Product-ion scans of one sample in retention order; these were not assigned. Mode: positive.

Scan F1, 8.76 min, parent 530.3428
> add_peak(158.9632, 1)
> add_peak(200.9522, 6)
> add_peak(226.9499, 1)
> add_peak(337.3071, 1)
> add_peak(499.2661, 1)
> add_peak(530.3423, 100)

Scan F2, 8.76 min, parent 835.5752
> add_peak(226.9524, 1)
> add_peak(833.5604, 5)
> add_peak(835.5756, 100)

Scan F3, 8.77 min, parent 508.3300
> add_peak(184.8865, 1)
> add_peak(256.2628, 1)
> add_peak(508.3292, 100)

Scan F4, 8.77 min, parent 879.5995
> add_peak(90.9764, 5)
> add_peak(158.9642, 4)
> add_peak(200.9522, 7)
> add_peak(226.9529, 15)
> add_peak(264.9311, 3)
> add_peak(336.9253, 6)
> add_peak(404.9100, 4)
> add_peak(430.9132, 3)
> add_peak(472.9039, 3)
> add_peak(837.8430, 3)
> add_peak(876.5544, 3)
> add_peak(876.5993, 3)
> add_peak(877.5691, 8)
> add_peak(879.6026, 100)

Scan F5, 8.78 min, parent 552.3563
> add_peak(128.9517, 14)
> add_peak(184.8930, 13)
> add_peak(226.9473, 19)
> add_peak(280.8908, 21)
> add_peak(550.6263, 100)
> add_peak(552.3556, 34)

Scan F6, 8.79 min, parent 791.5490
> add_peak(789.5317, 5)
> add_peak(791.5489, 100)

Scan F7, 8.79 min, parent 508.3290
> add_peak(158.9655, 5)
> add_peak(184.8906, 5)
> add_peak(256.2618, 5)
> add_peak(283.2643, 8)
> add_peak(508.3311, 100)

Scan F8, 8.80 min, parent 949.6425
> add_peak(200.9522, 1)
> add_peak(226.9517, 1)
> add_peak(947.6352, 1)
> add_peak(949.6431, 100)

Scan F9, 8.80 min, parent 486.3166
> add_peak(90.9774, 14)
> add_peak(158.9642, 31)
> add_peak(184.8880, 15)
> add_peak(200.2002, 10)
> add_peak(216.9238, 22)
> add_peak(226.9544, 11)
> add_peak(228.2301, 11)
> add_peak(256.2718, 14)
> add_peak(283.2630, 21)
> add_peak(484.4627, 20)
> add_peak(486.3152, 100)

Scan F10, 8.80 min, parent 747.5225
> add_peak(200.9525, 1)
> add_peak(747.5221, 100)

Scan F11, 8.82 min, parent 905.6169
> add_peak(90.9778, 1)
> add_peak(226.9502, 2)
> add_peak(362.9204, 1)
> add_peak(430.9151, 1)
> add_peak(903.5979, 1)
> add_peak(905.6167, 100)

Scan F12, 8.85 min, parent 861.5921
> add_peak(90.9766, 1)
> add_peak(158.9639, 1)
> add_peak(200.9532, 1)
> add_peak(226.9501, 2)
> add_peak(394.8839, 1)
> add_peak(796.5128, 1)
> add_peak(824.5057, 1)
> add_peak(837.5229, 1)
> add_peak(837.8538, 1)
> add_peak(838.5134, 1)
> add_peak(858.0462, 1)
> add_peak(859.5668, 1)
> add_peak(861.5905, 100)

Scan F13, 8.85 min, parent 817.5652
> add_peak(815.5408, 1)
> add_peak(817.5641, 100)

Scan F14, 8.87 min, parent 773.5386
> add_peak(226.9515, 1)
> add_peak(773.5391, 100)

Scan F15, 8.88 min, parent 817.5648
> add_peak(133.0859, 2)
> add_peak(200.9494, 2)
> add_peak(216.9225, 2)
> add_peak(218.9187, 1)
> add_peak(226.9528, 3)
> add_peak(307.2637, 1)
> add_peak(752.5023, 1)
> add_peak(786.5063, 2)
> add_peak(793.4838, 1)
> add_peak(793.8188, 2)
> add_peak(794.1554, 1)
> add_peak(814.5198, 1)
> add_peak(815.5420, 2)
> add_peak(817.5648, 100)

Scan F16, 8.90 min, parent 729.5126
> add_peak(320.8656, 1)
> add_peak(729.5125, 100)

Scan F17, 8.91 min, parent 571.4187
> add_peak(128.9521, 6)
> add_peak(184.8853, 7)
> add_peak(200.9522, 14)
> add_peak(252.8799, 13)
> add_peak(283.2687, 5)
> add_peak(285.3021, 6)
> add_peak(568.3590, 7)
> add_peak(569.3187, 13)
> add_peak(569.5377, 5)
> add_peak(571.4160, 100)

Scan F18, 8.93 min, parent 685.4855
> add_peak(90.9775, 1)
> add_peak(158.9626, 1)
> add_peak(200.9527, 1)
> add_peak(216.9231, 3)
> add_peak(226.9523, 2)
> add_peak(307.2627, 1)
> add_peak(618.3923, 1)
> add_peak(620.4065, 1)
> add_peak(620.9201, 1)
> add_peak(683.4411, 1)
> add_peak(683.9390, 1)
> add_peak(685.4855, 100)

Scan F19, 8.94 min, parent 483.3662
> add_peak(90.9763, 5)
> add_peak(184.8876, 12)
> add_peak(228.2356, 8)
> add_peak(481.2615, 16)
> add_peak(483.3649, 100)

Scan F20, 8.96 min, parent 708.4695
> add_peak(158.9619, 4)
> add_peak(200.9518, 7)
> add_peak(226.9477, 2)
> add_peak(242.9412, 2)
> add_peak(307.2635, 3)
> add_peak(336.9277, 3)
> add_peak(365.2270, 2)
> add_peak(705.4447, 3)
> add_peak(705.9440, 3)
> add_peak(706.4380, 2)
> add_peak(706.9602, 2)
> add_peak(708.4694, 100)

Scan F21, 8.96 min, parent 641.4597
> add_peak(200.9550, 12)
> add_peak(252.8761, 6)
> add_peak(283.2660, 10)
> add_peak(284.2728, 7)
> add_peak(307.2636, 10)
> add_peak(311.2950, 18)
> add_peak(346.7848, 6)
> add_peak(576.3876, 6)
> add_peak(597.7048, 7)
> add_peak(626.6413, 7)
> add_peak(638.4048, 7)
> add_peak(638.6166, 8)
> add_peak(639.4025, 9)
> add_peak(641.4617, 100)

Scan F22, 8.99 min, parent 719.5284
> add_peak(174.9534, 5)
> add_peak(200.9523, 3)
> add_peak(252.8728, 3)
> add_peak(310.9285, 4)
> add_peak(320.8680, 3)
> add_peak(378.8165, 3)
> add_peak(378.9134, 4)
> add_peak(686.4585, 7)
> add_peak(686.9564, 5)
> add_peak(687.4596, 2)
> add_peak(695.4354, 2)
> add_peak(695.7673, 4)
> add_peak(696.1042, 2)
> add_peak(719.5287, 100)

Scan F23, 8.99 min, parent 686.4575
> add_peak(216.9211, 6)
> add_peak(218.9156, 10)
> add_peak(226.9483, 6)
> add_peak(666.4196, 6)
> add_peak(683.4306, 5)
> add_peak(683.9424, 4)
> add_peak(684.4361, 7)
> add_peak(684.9381, 8)
> add_peak(686.4580, 100)

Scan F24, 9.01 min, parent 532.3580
> add_peak(80.9456, 3)
> add_peak(90.9782, 3)
> add_peak(158.9655, 4)
> add_peak(190.9234, 4)
> add_peak(200.9512, 14)
> add_peak(226.9513, 5)
> add_peak(256.2661, 3)
> add_peak(529.4127, 3)
> add_peak(530.3451, 12)
> add_peak(530.8420, 5)
> add_peak(532.3568, 100)

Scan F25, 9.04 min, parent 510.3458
> add_peak(102.0915, 4)
> add_peak(184.8896, 4)
> add_peak(227.1993, 4)
> add_peak(256.2631, 100)
> add_peak(257.2659, 15)
> add_peak(274.2761, 10)
> add_peak(283.2639, 90)
> add_peak(284.2684, 18)
> add_peak(311.2970, 3)
> add_peak(510.3449, 49)

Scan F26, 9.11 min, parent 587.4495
> add_peak(90.9784, 4)
> add_peak(184.8895, 5)
> add_peak(190.9272, 4)
> add_peak(200.9528, 8)
> add_peak(226.9472, 3)
> add_peak(244.8487, 3)
> add_peak(252.8768, 5)
> add_peak(587.4490, 100)

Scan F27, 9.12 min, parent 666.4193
> add_peak(158.9640, 6)
> add_peak(190.9248, 7)
> add_peak(200.9526, 27)
> add_peak(216.9198, 6)
> add_peak(226.9500, 14)
> add_peak(242.9385, 6)
> add_peak(311.2951, 7)
> add_peak(362.9231, 6)
> add_peak(497.3500, 9)
> add_peak(641.7358, 6)
> add_peak(663.4304, 52)
> add_peak(663.9311, 18)
> add_peak(664.4434, 38)
> add_peak(666.4196, 100)

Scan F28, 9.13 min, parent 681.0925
> add_peak(158.9642, 9)
> add_peak(200.9540, 8)
> add_peak(216.9287, 11)
> add_peak(226.9496, 11)
> add_peak(342.8742, 5)
> add_peak(497.3435, 13)
> add_peak(498.3444, 9)
> add_peak(542.3775, 6)
> add_peak(636.7258, 7)
> add_peak(677.4232, 6)
> add_peak(679.4192, 10)
> add_peak(681.1008, 100)

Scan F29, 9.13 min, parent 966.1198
> add_peak(158.9662, 4)
> add_peak(200.9517, 3)
> add_peak(216.9240, 3)
> add_peak(226.9504, 16)
> add_peak(352.9097, 4)
> add_peak(420.8791, 4)
> add_peak(488.8899, 4)
> add_peak(556.8781, 3)
> add_peak(816.5078, 4)
> add_peak(817.0037, 4)
> add_peak(899.5722, 9)
> add_peak(900.0850, 8)
> add_peak(900.5790, 4)
> add_peak(966.1233, 100)

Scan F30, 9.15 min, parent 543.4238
> add_peak(64.9809, 3)
> add_peak(174.9526, 3)
> add_peak(184.8856, 3)
> add_peak(200.9526, 55)
> add_peak(226.8796, 4)
> add_peak(226.9492, 3)
> add_peak(256.2663, 2)
> add_peak(283.2646, 2)
> add_peak(284.2941, 3)
> add_peak(294.8669, 3)
> add_peak(311.2920, 3)
> add_peak(540.5404, 4)
> add_peak(541.5391, 3)
> add_peak(543.4230, 100)

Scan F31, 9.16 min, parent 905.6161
> add_peak(90.9780, 2)
> add_peak(158.9642, 5)
> add_peak(200.9497, 2)
> add_peak(226.9509, 12)
> add_peak(307.2603, 1)
> add_peak(362.8588, 1)
> add_peak(362.9268, 6)
> add_peak(430.9126, 3)
> add_peak(877.5651, 7)
> add_peak(878.0661, 5)
> add_peak(878.5692, 2)
> add_peak(901.5894, 3)
> add_peak(902.0891, 2)
> add_peak(905.6171, 100)

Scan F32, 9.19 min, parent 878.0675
> add_peak(90.9769, 3)
> add_peak(158.9643, 9)
> add_peak(200.9514, 15)
> add_peak(226.9526, 13)
> add_peak(336.9256, 12)
> add_peak(368.8910, 3)
> add_peak(404.9181, 3)
> add_peak(728.4413, 10)
> add_peak(728.9422, 3)
> add_peak(811.5327, 5)
> add_peak(812.0175, 3)
> add_peak(812.5266, 3)
> add_peak(876.5609, 6)
> add_peak(878.0647, 100)

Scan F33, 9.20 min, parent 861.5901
> add_peak(158.9644, 2)
> add_peak(200.9494, 2)
> add_peak(216.9237, 1)
> add_peak(226.9509, 6)
> add_peak(328.8990, 1)
> add_peak(388.8515, 2)
> add_peak(456.8365, 1)
> add_peak(524.8256, 2)
> add_peak(833.5525, 1)
> add_peak(834.0411, 2)
> add_peak(857.5657, 1)
> add_peak(858.0599, 1)
> add_peak(859.5351, 1)
> add_peak(861.5905, 100)

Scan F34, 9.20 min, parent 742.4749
> add_peak(158.9629, 7)
> add_peak(200.9521, 47)
> add_peak(216.9236, 4)
> add_peak(218.9204, 5)
> add_peak(226.9511, 11)
> add_peak(227.2027, 4)
> add_peak(307.2621, 5)
> add_peak(336.9253, 25)
> add_peak(400.8365, 4)
> add_peak(404.9026, 5)
> add_peak(718.7794, 11)
> add_peak(719.1154, 10)
> add_peak(719.4466, 6)
> add_peak(742.4735, 100)

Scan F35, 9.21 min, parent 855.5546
> add_peak(158.9639, 16)
> add_peak(200.9517, 22)
> add_peak(216.9226, 10)
> add_peak(226.9509, 29)
> add_peak(310.9273, 23)
> add_peak(320.8593, 9)
> add_peak(378.9148, 19)
> add_peak(446.9010, 10)
> add_peak(514.8849, 8)
> add_peak(582.8789, 10)
> add_peak(706.4301, 10)
> add_peak(818.5359, 11)
> add_peak(819.0414, 10)
> add_peak(855.5549, 100)

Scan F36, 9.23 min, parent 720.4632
> add_peak(174.9526, 6)
> add_peak(184.8855, 2)
> add_peak(200.9507, 6)
> add_peak(226.9498, 4)
> add_peak(227.1991, 3)
> add_peak(242.9379, 3)
> add_peak(252.8780, 2)
> add_peak(310.9275, 6)
> add_peak(320.8668, 2)
> add_peak(378.9116, 3)
> add_peak(686.9619, 2)
> add_peak(717.4470, 2)
> add_peak(718.7844, 10)
> add_peak(720.4629, 100)

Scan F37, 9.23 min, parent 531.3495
> add_peak(90.9772, 8)
> add_peak(158.9641, 12)
> add_peak(184.8851, 3)
> add_peak(200.9515, 30)
> add_peak(226.8768, 4)
> add_peak(226.9545, 6)
> add_peak(283.2646, 5)
> add_peak(284.2643, 3)
> add_peak(531.3507, 100)

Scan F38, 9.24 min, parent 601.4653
> add_peak(90.9769, 7)
> add_peak(158.9645, 5)
> add_peak(190.9251, 3)
> add_peak(200.9520, 21)
> add_peak(216.9247, 3)
> add_peak(226.9535, 5)
> add_peak(252.8770, 3)
> add_peak(258.9070, 3)
> add_peak(326.9018, 5)
> add_peak(566.3786, 2)
> add_peak(598.4042, 17)
> add_peak(598.9020, 14)
> add_peak(599.4185, 5)
> add_peak(601.4644, 100)

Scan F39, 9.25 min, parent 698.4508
> add_peak(90.9768, 2)
> add_peak(158.9628, 2)
> add_peak(200.9507, 3)
> add_peak(216.9205, 1)
> add_peak(218.9179, 1)
> add_peak(226.9511, 11)
> add_peak(227.2024, 2)
> add_peak(294.8629, 1)
> add_peak(664.4543, 1)
> add_peak(674.7444, 2)
> add_peak(695.1036, 1)
> add_peak(696.4390, 1)
> add_peak(698.4498, 100)

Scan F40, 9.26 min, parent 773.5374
> add_peak(200.9536, 1)
> add_peak(226.9510, 3)
> add_peak(362.9273, 1)
> add_peak(430.9159, 1)
> add_peak(773.5388, 100)

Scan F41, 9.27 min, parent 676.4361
> add_peak(200.9518, 8)
> add_peak(226.9524, 1)
> add_peak(227.1998, 2)
> add_peak(268.9369, 1)
> add_peak(336.9269, 2)
> add_peak(674.7584, 3)
> add_peak(676.4363, 100)

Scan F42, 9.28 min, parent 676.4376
> add_peak(158.9678, 1)
> add_peak(200.9521, 10)
> add_peak(218.9190, 1)
> add_peak(226.9491, 1)
> add_peak(227.2009, 3)
> add_peak(228.2009, 1)
> add_peak(336.9279, 2)
> add_peak(404.9122, 1)
> add_peak(642.4313, 1)
> add_peak(656.0840, 1)
> add_peak(656.4195, 1)
> add_peak(656.7532, 1)
> add_peak(674.7581, 2)
> add_peak(676.4367, 100)

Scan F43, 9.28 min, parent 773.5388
> add_peak(90.9770, 2)
> add_peak(158.9642, 4)
> add_peak(200.9517, 7)
> add_peak(226.9514, 21)
> add_peak(294.9403, 2)
> add_peak(336.9257, 5)
> add_peak(362.9236, 3)
> add_peak(368.8865, 2)
> add_peak(378.9197, 2)
> add_peak(430.9128, 2)
> add_peak(742.4758, 2)
> add_peak(742.9725, 3)
> add_peak(743.4728, 2)
> add_peak(773.5392, 100)

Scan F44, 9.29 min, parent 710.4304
> add_peak(90.9764, 8)
> add_peak(158.9640, 8)
> add_peak(184.8874, 8)
> add_peak(200.9525, 28)
> add_peak(226.9489, 12)
> add_peak(676.4377, 48)
> add_peak(676.9407, 48)
> add_peak(677.4424, 22)
> add_peak(689.4358, 6)
> add_peak(689.7689, 11)
> add_peak(690.1002, 5)
> add_peak(707.4624, 12)
> add_peak(708.1792, 5)
> add_peak(708.4703, 100)

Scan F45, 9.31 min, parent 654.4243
> add_peak(226.9526, 1)
> add_peak(227.2033, 3)
> add_peak(228.2060, 1)
> add_peak(654.4240, 100)

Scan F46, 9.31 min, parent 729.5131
> add_peak(158.9629, 1)
> add_peak(200.9516, 1)
> add_peak(216.9255, 1)
> add_peak(226.9496, 1)
> add_peak(320.8656, 1)
> add_peak(388.8474, 1)
> add_peak(632.4101, 1)
> add_peak(704.1014, 1)
> add_peak(704.4444, 1)
> add_peak(727.4680, 1)
> add_peak(727.9741, 1)
> add_peak(729.5126, 100)

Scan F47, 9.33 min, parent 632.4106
> add_peak(158.9632, 1)
> add_peak(226.9510, 1)
> add_peak(227.2005, 2)
> add_peak(632.4101, 100)

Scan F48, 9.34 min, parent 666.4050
> add_peak(200.9534, 8)
> add_peak(226.9524, 7)
> add_peak(632.4100, 100)
> add_peak(632.9105, 75)
> add_peak(633.4111, 27)
> add_peak(633.9158, 7)
> add_peak(663.4247, 7)
> add_peak(664.4404, 8)

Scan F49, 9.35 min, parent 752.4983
> add_peak(90.9766, 13)
> add_peak(140.0670, 7)
> add_peak(158.9609, 12)
> add_peak(216.9203, 22)
> add_peak(226.9512, 32)
> add_peak(284.8169, 5)
> add_peak(352.8981, 8)
> add_peak(478.8358, 6)
> add_peak(610.4034, 5)
> add_peak(685.4780, 7)
> add_peak(749.4932, 11)
> add_peak(749.9973, 8)
> add_peak(750.4929, 10)
> add_peak(752.4957, 100)

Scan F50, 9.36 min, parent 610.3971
> add_peak(200.9520, 2)
> add_peak(227.2008, 2)
> add_peak(610.3969, 100)

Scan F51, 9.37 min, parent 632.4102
> add_peak(90.9761, 12)
> add_peak(158.9640, 31)
> add_peak(200.9498, 7)
> add_peak(216.9199, 5)
> add_peak(226.8744, 6)
> add_peak(226.9511, 64)
> add_peak(227.9541, 4)
> add_peak(294.8650, 17)
> add_peak(294.9405, 6)
> add_peak(362.8557, 8)
> add_peak(612.0541, 4)
> add_peak(629.4032, 9)
> add_peak(630.4076, 5)
> add_peak(632.4088, 100)

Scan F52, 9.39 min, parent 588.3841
> add_peak(227.2008, 2)
> add_peak(588.3836, 100)

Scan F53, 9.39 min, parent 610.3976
> add_peak(64.9773, 1)
> add_peak(158.9670, 3)
> add_peak(200.9519, 40)
> add_peak(226.9499, 2)
> add_peak(227.1990, 2)
> add_peak(268.9427, 3)
> add_peak(336.9278, 7)
> add_peak(610.3956, 100)

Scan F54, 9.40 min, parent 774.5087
> add_peak(158.9636, 4)
> add_peak(200.9522, 6)
> add_peak(226.9509, 10)
> add_peak(310.9267, 2)
> add_peak(336.9275, 2)
> add_peak(362.9236, 2)
> add_peak(588.3813, 2)
> add_peak(625.3824, 13)
> add_peak(625.8864, 12)
> add_peak(626.3829, 3)
> add_peak(626.8883, 2)
> add_peak(771.5131, 3)
> add_peak(772.0151, 2)
> add_peak(774.5089, 100)

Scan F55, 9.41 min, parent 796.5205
> add_peak(200.9499, 4)
> add_peak(216.9211, 5)
> add_peak(226.9503, 12)
> add_peak(252.8831, 2)
> add_peak(320.8645, 4)
> add_peak(336.9255, 3)
> add_peak(388.8553, 5)
> add_peak(453.3173, 2)
> add_peak(456.8338, 3)
> add_peak(629.4275, 3)
> add_peak(647.4047, 2)
> add_peak(647.8894, 2)
> add_peak(730.4887, 4)
> add_peak(796.5221, 100)

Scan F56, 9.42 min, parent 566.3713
> add_peak(158.9642, 1)
> add_peak(226.9516, 1)
> add_peak(227.2003, 1)
> add_peak(566.3708, 100)

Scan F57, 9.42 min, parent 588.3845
> add_peak(158.9647, 1)
> add_peak(184.8889, 1)
> add_peak(200.9513, 2)
> add_peak(216.9216, 1)
> add_peak(218.9177, 1)
> add_peak(226.9509, 1)
> add_peak(227.2024, 1)
> add_peak(250.8789, 1)
> add_peak(252.8805, 1)
> add_peak(320.8653, 1)
> add_peak(588.3840, 100)

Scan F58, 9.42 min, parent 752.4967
> add_peak(90.9761, 2)
> add_peak(158.9646, 4)
> add_peak(200.9541, 5)
> add_peak(216.9232, 10)
> add_peak(218.9187, 3)
> add_peak(226.9517, 8)
> add_peak(274.8867, 2)
> add_peak(352.8987, 1)
> add_peak(566.8679, 2)
> add_peak(603.3710, 14)
> add_peak(603.8740, 7)
> add_peak(604.3736, 4)
> add_peak(709.3884, 2)
> add_peak(752.4968, 100)

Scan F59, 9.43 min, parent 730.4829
> add_peak(158.9655, 1)
> add_peak(200.9522, 1)
> add_peak(226.9529, 4)
> add_peak(252.8773, 1)
> add_peak(307.2671, 1)
> add_peak(320.8638, 3)
> add_peak(388.8504, 2)
> add_peak(566.3707, 2)
> add_peak(566.8645, 1)
> add_peak(581.3578, 17)
> add_peak(581.8610, 11)
> add_peak(582.3661, 4)
> add_peak(582.8622, 2)
> add_peak(730.4838, 100)

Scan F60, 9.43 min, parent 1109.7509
> add_peak(158.9644, 1)
> add_peak(226.9517, 2)
> add_peak(227.2015, 1)
> add_peak(228.2038, 1)
> add_peak(430.9195, 1)
> add_peak(1109.7531, 100)

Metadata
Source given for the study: Marine Sediment
Acquired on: impact
Sample: extract: 50% methanol; method: C18 RP-UHPLC, positive mode, Bruker maXis Impact; material: marine reef sediment
Study: SEED Sediment Samples Dec 2018
